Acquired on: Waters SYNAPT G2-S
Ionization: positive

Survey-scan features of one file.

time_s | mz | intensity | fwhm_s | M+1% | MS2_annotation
34 | 124.036 | 2.9e3 | 20 | - |
37 | 170.091 | 3.5e4 | 15 | 7 |
37 | 164.928 | 3.1e4 | 20 | - |
37 | 164.920 | 1.2e4 | 20 | - |
37 | 130.085 | 1.1e4 | 12 | - |
37 | 109.075 | 4.5e3 | 12 | - |
37 | 126.102 | 3.5e3 | 12 | - |
42 | 144.102 | 5.6e6 | 17 | 9 |
42 | 166.083 | 3.9e4 | 25 | - |
42 | 182.056 | 2.8e4 | 20 | - |
42 | 212.101 | 7.8e3 | 17 | - |
42 | 203.051 | 3.8e3 | 17 | - |
46 | 114.065 | 2.9e4 | 24 | - |
46 | 100.075 | 1.4e4 | 17 | - |
46 | 217.153 | 4.6e3 | 24 | - |
46 | 156.076 | 3.0e3 | 20 | - |
46 | 156.101 | 2.8e3 | 20 | - |
51 | 167.055 | 7.2e4 | 13 | - |
51 | 169.035 | 3.5e4 | 13 | - |
51 | 252.970 | 3.5e3 | 17 | - |
51 | 141.040 | 2.9e3 | 17 | - |
51 | 158.116 | 2.4e3 | 17 | - |
54 | 229.153 | 1.0e5 | 45 | 11 |
54 | 215.015 | 9.4e4 | 17 | 6 |
54 | 204.122 | 2.0e4 | 17 | - |
54 | 236.997 | 1.6e4 | 17 | - |
54 | 201.955 | 9.2e3 | 15 | - |
54 | 393.979 | 7.3e3 | 12 | - |
54 | 325.051 | 4.8e3 | 24 | - |
54 | 137.045 | 4.5e3 | 17 | - |
54 | 328.954 | 3.0e3 | 12 | - |
54 | 404.994 | 2.4e3 | 12 | - |
59 | 166.071 | 3.7e4 | 15 | 8 |
59 | 262.127 | 8.7e3 | 20 | 15 |
59 | 384.112 | 3.5e3 | 28 | - |
59 | 180.050 | 3.5e3 | 12 | - |
59 | 153.040 | 3.3e3 | 15 | - |
59 | 367.060 | 3.3e3 | 15 | - |
59 | 182.079 | 3.3e3 | 28 | - |
59 | 215.138 | 3.3e3 | 20 | - |
59 | 384.184 | 3.1e3 | 20 | - |
59 | 184.057 | 3.1e3 | 15 | - |
59 | 149.045 | 2.9e3 | 15 | - |
59 | 123.043 | 2.6e3 | 23 | - |
62 | 160.107 | 2.1e4 | 16 | - |
62 | 344.056 | 1.5e4 | 12 | - |
62 | 202.117 | 1.2e4 | 16 | - |
62 | 247.127 | 9.6e3 | 16 | 12 |
62 | 146.080 | 8.5e3 | 16 | - |
62 | 204.133 | 8.3e3 | 12 | - |
62 | 263.108 | 6.7e3 | 16 | - |
62 | 122.096 | 6.0e3 | 12 | - |
62 | 118.086 | 5.6e3 | 25 | - |
62 | 136.075 | 5.5e3 | 16 | - |
62 | 235.117 | 4.7e3 | 20 | - |
62 | 239.099 | 4.4e3 | 16 | - |
62 | 220.118 | 3.8e3 | 20 | - |
62 | 407.112 | 3.7e3 | 16 | - |
62 | 199.106 | 3.1e3 | 20 | - |
62 | 180.101 | 2.8e3 | 28 | - |
62 | 212.052 | 2.7e3 | 12 | - |
62 | 165.054 | 2.7e3 | 16 | - |
66 | 252.071 | 3.8e3 | 36 | - |
66 | 262.036 | 3.6e3 | 15 | - |
66 | 288.120 | 2.8e3 | 20 | - |
71 | 231.082 | 2.0e4 | 16 | 9 |
71 | 241.153 | 1.8e4 | 32 | 13 |
71 | 121.064 | 3.2e3 | 20 | - |
74 | 170.091 | 1.3e4 | 16 | - |
74 | 136.930 | 3.2e3 | 56 | - |
79 | 174.123 | 5.3e4 | 21 | 7 |
79 | 136.039 | 1.1e4 | 16 | - |
79 | 175.047 | 4.7e3 | 13 | - |
79 | 144.065 | 4.3e3 | 20 | - |
79 | 260.057 | 2.8e3 | 12 | - |
79 | 256.116 | 2.7e3 | 28 | - |
79 | 125.023 | 2.7e3 | 20 | - |
82 | 153.065 | 9.3e4 | 16 | 7 |
82 | 276.142 | 5.6e4 | 16 | - |
82 | 120.080 | 1.9e4 | 16 | - |
82 | 343.061 | 9.3e3 | 16 | - |
82 | 173.077 | 2.6e3 | 25 | - |
82 | 137.045 | 2.5e3 | 20 | - |
87 | 154.049 | 2.1e4 | 15 | - |
87 | 182.066 | 1.4e4 | 12 | - |
87 | 203.080 | 1.4e4 | 15 | 15 |
87 | 407.112 | 1.2e4 | 15 | 20 |
87 | 218.137 | 8.4e3 | 12 | - |
87 | 221.091 | 7.4e3 | 15 | - | C11H13N2O3+
87 | 239.099 | 7.2e3 | 12 | - |
87 | 175.086 | 6.6e3 | 12 | - |
87 | 168.062 | 5.7e3 | 15 | 9 |
87 | 166.049 | 5.5e3 | 15 | - |
87 | 130.065 | 4.8e3 | 15 | - |
87 | 251.135 | 4.7e3 | 15 | - |
87 | 157.075 | 3.8e3 | 15 | - |
87 | 158.059 | 2.6e3 | 32 | - |
90 | 257.111 | 1.1e4 | 16 | 15 |
90 | 260.147 | 4.2e3 | 16 | - |
94 | 183.050 | 3.0e4 | 12 | - |
99 | 245.098 | 4.0e4 | 20 | 9 |
99 | 262.163 | 2.0e4 | 17 | - |
99 | 249.083 | 9.6e3 | 17 | - |
99 | 150.091 | 6.5e3 | 17 | - |
99 | 227.101 | 6.2e3 | 20 | - |
99 | 178.121 | 3.0e3 | 25 | - |
102 | 167.055 | 1.5e5 | 13 | - | C6H7N4O2+
102 | 367.147 | 9.6e4 | 22 | - | C17H23N2O7+
102 | 223.104 | 1.7e4 | 25 | - |
102 | 239.099 | 7.6e3 | 22 | - |
102 | 334.109 | 7.2e3 | 17 | - |
102 | 253.066 | 4.5e3 | 37 | - |
102 | 201.072 | 3.7e3 | 17 | - |
102 | 316.095 | 3.7e3 | 17 | - |
102 | 180.101 | 2.4e3 | 46 | - |
102 | 209.091 | 2.4e3 | 29 | - |
107 | 327.066 | 1.2e5 | 17 | - |
107 | 290.157 | 5.4e4 | 17 | 13 |
107 | 120.080 | 5.0e4 | 17 | - |
107 | 121.028 | 3.8e4 | 20 | - |
107 | 154.049 | 3.3e4 | 20 | - |
107 | 393.169 | 2.8e4 | 20 | - |
107 | 129.054 | 1.8e4 | 20 | - |
107 | 256.116 | 1.6e4 | 17 | - |
107 | 401.138 | 1.4e4 | 20 | - |
107 | 253.115 | 1.1e4 | 13 | - |
107 | 169.096 | 8.2e3 | 17 | - |
107 | 103.054 | 6.2e3 | 24 | - |
107 | 221.090 | 6.1e3 | 17 | - |
107 | 192.101 | 4.8e3 | 20 | - |
107 | 240.121 | 4.5e3 | 32 | - |
107 | 194.116 | 4.4e3 | 20 | - |
107 | 204.064 | 4.1e3 | 17 | - |
107 | 126.054 | 3.4e3 | 12 | - |
107 | 182.117 | 2.6e3 | 20 | - |
110 | 231.082 | 1.0e5 | 20 | - |
110 | 302.157 | 5.2e4 | 17 | - |
110 | 367.060 | 2.4e4 | 17 | - |
110 | 303.093 | 2.4e4 | 20 | - |
110 | 148.111 | 2.2e4 | 13 | - |
110 | 171.062 | 1.6e4 | 17 | - |
110 | 279.132 | 1.2e4 | 25 | - |
110 | 229.117 | 1.0e4 | 17 | - |
110 | 243.132 | 1.0e4 | 17 | - |
110 | 173.079 | 9.5e3 | 20 | - |
110 | 174.090 | 9.2e3 | 25 | - |
110 | 184.096 | 8.6e3 | 17 | - |
110 | 381.076 | 8.4e3 | 20 | 22 |
110 | 274.163 | 8.0e3 | 17 | - |
110 | 181.091 | 7.5e3 | 22 | - |
110 | 367.096 | 7.1e3 | 12 | - |
110 | 206.043 | 6.4e3 | 13 | - |
110 | 369.077 | 6.1e3 | 20 | - |
110 | 196.095 | 4.5e3 | 20 | - |
110 | 222.074 | 4.0e3 | 37 | - |
110 | 124.039 | 3.9e3 | 20 | - |
110 | 152.106 | 3.8e3 | 13 | - |
110 | 218.079 | 3.7e3 | 25 | - |
110 | 212.090 | 3.6e3 | 29 | - |
110 | 122.024 | 3.5e3 | 29 | - |
110 | 208.095 | 3.2e3 | 29 | - |
110 | 224.090 | 3.0e3 | 29 | - |
110 | 138.090 | 3.0e3 | 17 | - |
110 | 226.068 | 3.0e3 | 20 | - |
110 | 178.085 | 2.7e3 | 25 | - |
110 | 234.074 | 2.5e3 | 20 | - |
115 | 181.071 | 1.2e6 | 12 | 1 | C7H9N4O2+
115 | 188.069 | 3.5e5 | 16 | - |
115 | 146.059 | 1.5e5 | 20 | - |
115 | 247.127 | 1.1e5 | 12 | 12 |
115 | 151.038 | 8.2e4 | 12 | - |
115 | 275.108 | 6.7e4 | 24 | - |
115 | 201.122 | 5.5e4 | 12 | - |
115 | 118.065 | 4.4e4 | 16 | - |
115 | 399.122 | 4.2e4 | 16 | 16 |
115 | 205.095 | 3.1e4 | 16 | - |
115 | 132.101 | 2.7e4 | 24 | - |
115 | 301.123 | 2.0e4 | 21 | - |
115 | 143.071 | 1.5e4 | 20 | - |
115 | 243.082 | 1.5e4 | 21 | - |
115 | 314.157 | 1.4e4 | 16 | - |
115 | 343.096 | 1.4e4 | 20 | - |
115 | 136.060 | 1.0e4 | 20 | - |
115 | 297.150 | 1.0e4 | 16 | - |
115 | 269.109 | 1.0e4 | 16 | - |
115 | 255.082 | 9.7e3 | 24 | - |
115 | 255.132 | 8.7e3 | 16 | - |
115 | 157.082 | 8.1e3 | 21 | - |
115 | 130.049 | 7.0e3 | 20 | - |
115 | 344.204 | 6.8e3 | 16 | - |
115 | 326.129 | 6.2e3 | 16 | - |
115 | 267.131 | 4.8e3 | 25 | - |
115 | 160.075 | 4.1e3 | 16 | - |
115 | 116.070 | 4.0e3 | 46 | - |
115 | 326.156 | 3.4e3 | 24 | - |
115 | 227.088 | 3.0e3 | 42 | - |
115 | 238.105 | 2.8e3 | 29 | - |
115 | 211.106 | 2.8e3 | 42 | - |
115 | 299.107 | 2.8e3 | 25 | - |
115 | 206.080 | 2.7e3 | 41 | - |
115 | 133.101 | 2.5e3 | 41 | - |
115 | 257.097 | 2.5e3 | 29 | - |
119 | 319.134 | 2.7e5 | 21 | 11 |
119 | 333.113 | 2.4e5 | 17 | - |
119 | 211.056 | 1.5e5 | 12 | - |
119 | 385.143 | 9.5e4 | 17 | 16 |
119 | 162.054 | 3.6e4 | 17 | - |
119 | 309.139 | 1.7e4 | 25 | - |
119 | 166.085 | 1.3e4 | 25 | - |
119 | 123.043 | 9.9e3 | 21 | - |
119 | 423.085 | 9.3e3 | 17 | - |
119 | 325.124 | 7.3e3 | 24 | - |
119 | 241.103 | 7.2e3 | 41 | - |
119 | 190.085 | 6.6e3 | 17 | - |
119 | 176.069 | 6.6e3 | 17 | - |
119 | 134.059 | 6.5e3 | 17 | - |
119 | 163.038 | 6.0e3 | 17 | - |
119 | 209.113 | 5.2e3 | 29 | - |
119 | 197.078 | 3.2e3 | 24 | - |
119 | 236.090 | 2.8e3 | 24 | - |
119 | 210.111 | 2.8e3 | 25 | - |
119 | 139.038 | 2.7e3 | 20 | - |
119 | 262.105 | 2.6e3 | 66 | - |
123 | 147.043 | 2.2e4 | 12 | - |
123 | 317.117 | 2.0e4 | 16 | - |
123 | 346.219 | 1.8e4 | 29 | - |
123 | 153.054 | 1.2e4 | 16 | - |
123 | 197.127 | 1.1e4 | 16 | - |
123 | 259.113 | 1.0e4 | 29 | - |
123 | 387.158 | 9.5e3 | 21 | - |
123 | 237.072 | 9.0e3 | 24 | - |
123 | 165.053 | 8.6e3 | 16 | - |
123 | 411.122 | 7.1e3 | 12 | - |
123 | 209.127 | 7.1e3 | 21 | - |
123 | 425.138 | 5.6e3 | 16 | - |
123 | 427.154 | 5.1e3 | 21 | - |
123 | 195.063 | 5.0e3 | 16 | - |
123 | 327.139 | 4.8e3 | 17 | - |
123 | 403.154 | 4.7e3 | 29 | - |
123 | 273.093 | 4.4e3 | 17 | - |
123 | 252.084 | 4.3e3 | 21 | - |
123 | 377.081 | 4.2e3 | 21 | - |
123 | 194.079 | 4.1e3 | 29 | - |
123 | 151.074 | 3.6e3 | 37 | - |
123 | 193.047 | 3.0e3 | 46 | - |
123 | 355.096 | 2.5e3 | 29 | - |
127 | 340.173 | 5.7e4 | 17 | - |
127 | 287.108 | 3.2e4 | 16 | - |
127 | 383.128 | 1.5e4 | 22 | 21 |
127 | 341.082 | 8.6e3 | 21 | - |
127 | 379.135 | 7.6e3 | 24 | - |
127 | 381.112 | 7.5e3 | 17 | - |
127 | 149.059 | 4.4e3 | 24 | - |
127 | 409.107 | 3.6e3 | 25 | - |
127 | 251.088 | 3.5e3 | 25 | - |
127 | 311.144 | 3.3e3 | 25 | - |
127 | 227.124 | 3.3e3 | 29 | - |
127 | 276.083 | 3.2e3 | 41 | - |
127 | 205.046 | 3.1e3 | 49 | - |
127 | 152.070 | 2.8e3 | 41 | - |
127 | 192.064 | 2.7e3 | 32 | - |
131 | 395.091 | 8.3e4 | 17 | 14 |
131 | 219.062 | 2.7e4 | 22 | - |
131 | 311.119 | 2.0e4 | 12 | - |
131 | 207.064 | 1.7e4 | 25 | - |
131 | 263.100 | 1.2e4 | 34 | - |
131 | 255.101 | 1.1e4 | 12 | - |
131 | 393.076 | 1.0e4 | 17 | - |
131 | 263.137 | 1.0e4 | 21 | - |
131 | 379.097 | 1.0e4 | 22 | - |
131 | 133.085 | 8.6e3 | 33 | - |
131 | 137.059 | 8.6e3 | 24 | - |
131 | 276.123 | 7.7e3 | 17 | - |
131 | 423.122 | 6.3e3 | 17 | - |
131 | 179.069 | 6.3e3 | 24 | - |
131 | 225.072 | 5.9e3 | 41 | - |
131 | 407.091 | 5.6e3 | 17 | - |
131 | 342.187 | 5.6e3 | 25 | - |
131 | 443.147 | 5.3e3 | 22 | - |
131 | 163.074 | 4.8e3 | 22 | - |
131 | 181.085 | 4.2e3 | 25 | - |
131 | 231.062 | 3.9e3 | 25 | - |
131 | 429.167 | 3.9e3 | 29 | - |
131 | 225.122 | 3.7e3 | 41 | - |
131 | 235.057 | 3.4e3 | 34 | - |
131 | 164.070 | 3.1e3 | 46 | - |
131 | 440.158 | 3.0e3 | 29 | - |
131 | 323.071 | 2.6e3 | 46 | - |
136 | 130.049 | 7.5e5 | 13 | 4 |
136 | 265.116 | 4.6e5 | 13 | - |
136 | 118.065 | 1.9e5 | 13 | - |
136 | 248.090 | 1.3e5 | 13 | - |
136 | 136.075 | 1.0e5 | 22 | - |
136 | 129.065 | 9.1e4 | 25 | - |
136 | 105.033 | 6.0e4 | 13 | - |
136 | 202.046 | 5.8e4 | 22 | - |
136 | 147.076 | 5.3e4 | 17 | - |
136 | 219.111 | 2.3e4 | 25 | - |
136 | 220.096 | 1.7e4 | 17 | - |
136 | 145.028 | 1.1e4 | 17 | - |
136 | 123.043 | 9.9e3 | 17 | - |
136 | 267.119 | 8.2e3 | 32 | - |
136 | 180.064 | 5.4e3 | 25 | - |
136 | 300.178 | 4.8e3 | 36 | - |
136 | 453.097 | 3.8e3 | 49 | - |
136 | 397.145 | 3.6e3 | 17 | - |
136 | 117.033 | 2.7e3 | 17 | - |
139 | 437.138 | 1.4e5 | 13 | 18 | C19H26NaO10+
139 | 283.113 | 3.1e4 | 20 | - |
139 | 437.231 | 2.6e4 | 17 | - |
139 | 467.184 | 2.3e4 | 29 | - |
139 | 425.174 | 9.9e3 | 17 | - |
139 | 229.103 | 9.6e3 | 37 | - |
139 | 397.107 | 9.5e3 | 25 | - |
139 | 326.194 | 5.5e3 | 24 | - |
139 | 221.078 | 5.3e3 | 21 | - |
139 | 293.098 | 5.2e3 | 29 | - |
139 | 274.067 | 4.9e3 | 20 | - |
139 | 301.113 | 4.3e3 | 29 | - |
139 | 175.111 | 3.9e3 | 21 | - |
139 | 105.069 | 3.8e3 | 25 | - |
139 | 309.128 | 3.5e3 | 29 | - |
139 | 183.100 | 3.3e3 | 29 | - |
139 | 395.128 | 2.5e3 | 21 | - |
144 | 302.194 | 4.5e4 | 16 | 14 |
144 | 316.209 | 7.0e3 | 16 | - |
144 | 107.049 | 5.0e3 | 34 | - |
144 | 285.128 | 3.9e3 | 33 | - |
144 | 191.001 | 3.6e3 | 12 | - |
144 | 350.085 | 3.5e3 | 24 | - |
144 | 371.163 | 2.5e3 | 37 | - |
144 | 280.115 | 2.5e3 | 49 | - |
144 | 385.107 | 2.5e3 | 21 | - |
144 | 441.168 | 2.5e3 | 49 | - |
148 | 391.097 | 4.2e4 | 17 | 16 |
148 | 177.054 | 2.8e4 | 37 | - |
148 | 367.133 | 8.1e3 | 17 | - |
148 | 479.146 | 2.5e3 | 29 | - |
148 | 235.129 | 2.4e3 | 15 | - |
151 | 369.149 | 5.7e4 | 15 | 16 |
151 | 135.043 | 2.5e4 | 15 | - |
151 | 451.117 | 2.4e4 | 15 | - |
151 | 146.059 | 2.2e4 | 15 | - |
151 | 239.088 | 1.5e4 | 15 | - |
151 | 260.184 | 1.3e4 | 20 | - |
151 | 225.109 | 9.5e3 | 20 | - |
151 | 263.088 | 8.4e3 | 15 | - |
151 | 196.093 | 4.8e3 | 20 | - |
151 | 205.084 | 3.4e3 | 32 | - |
151 | 411.123 | 3.4e3 | 15 | - |
151 | 249.109 | 3.2e3 | 41 | - |
151 | 269.133 | 3.0e3 | 44 | - |
151 | 193.119 | 3.0e3 | 15 | - |
151 | 279.082 | 2.9e3 | 17 | - |
151 | 232.027 | 2.6e3 | 20 | - |
156 | 374.081 | 4.9e4 | 13 | - |
156 | 211.143 | 3.2e4 | 17 | - |
156 | 130.064 | 1.3e4 | 25 | - |
156 | 330.225 | 1.2e4 | 20 | 20 |
156 | 328.209 | 9.8e3 | 32 | - |
156 | 334.089 | 7.4e3 | 12 | - |
156 | 387.123 | 5.8e3 | 13 | - |
160 | 451.190 | 2.2e4 | 17 | 20 |
160 | 199.020 | 1.7e4 | 17 | - |
160 | 177.126 | 6.1e3 | 17 | - |
160 | 429.207 | 4.3e3 | 20 | - |
160 | 234.080 | 3.2e3 | 17 | - |
160 | 365.118 | 3.0e3 | 34 | - |
165 | 121.028 | 3.6e4 | 22 | - |
165 | 206.078 | 2.8e4 | 20 | - |
165 | 109.064 | 4.4e3 | 17 | - |
165 | 151.075 | 3.5e3 | 17 | - |
165 | 265.103 | 3.2e3 | 45 | - |
165 | 333.133 | 2.8e3 | 17 | - |
165 | 193.084 | 2.8e3 | 17 | - |
168 | 344.204 | 3.1e4 | 17 | - |
168 | 397.107 | 2.6e4 | 17 | - |
168 | 272.184 | 2.4e4 | 17 | 14 |
168 | 221.077 | 1.3e4 | 12 | - |
168 | 163.074 | 5.3e3 | 17 | - |
168 | 483.142 | 5.2e3 | 20 | - |
173 | 279.129 | 4.1e4 | 15 | - |
173 | 399.122 | 2.2e4 | 15 | - |
173 | 223.093 | 9.3e3 | 15 | - |
173 | 227.124 | 6.4e3 | 25 | - |
173 | 407.090 | 4.2e3 | 20 | - |
173 | 425.138 | 4.1e3 | 20 | - |
173 | 307.113 | 3.3e3 | 20 | - |
173 | 130.049 | 3.2e3 | 15 | - |
173 | 240.121 | 2.8e3 | 24 | - |
173 | 299.088 | 2.6e3 | 24 | - |
177 | 239.087 | 9.2e3 | 12 | - |
177 | 451.189 | 8.5e3 | 17 | - |
177 | 459.121 | 4.0e3 | 20 | - |
177 | 207.098 | 3.9e3 | 40 | - |
177 | 120.080 | 2.8e3 | 17 | - |
177 | 197.079 | 2.5e3 | 32 | - |
177 | 230.077 | 2.5e3 | 40 | - |
177 | 217.157 | 2.5e3 | 32 | - |
180 | 323.154 | 3.9e3 | 28 | - |
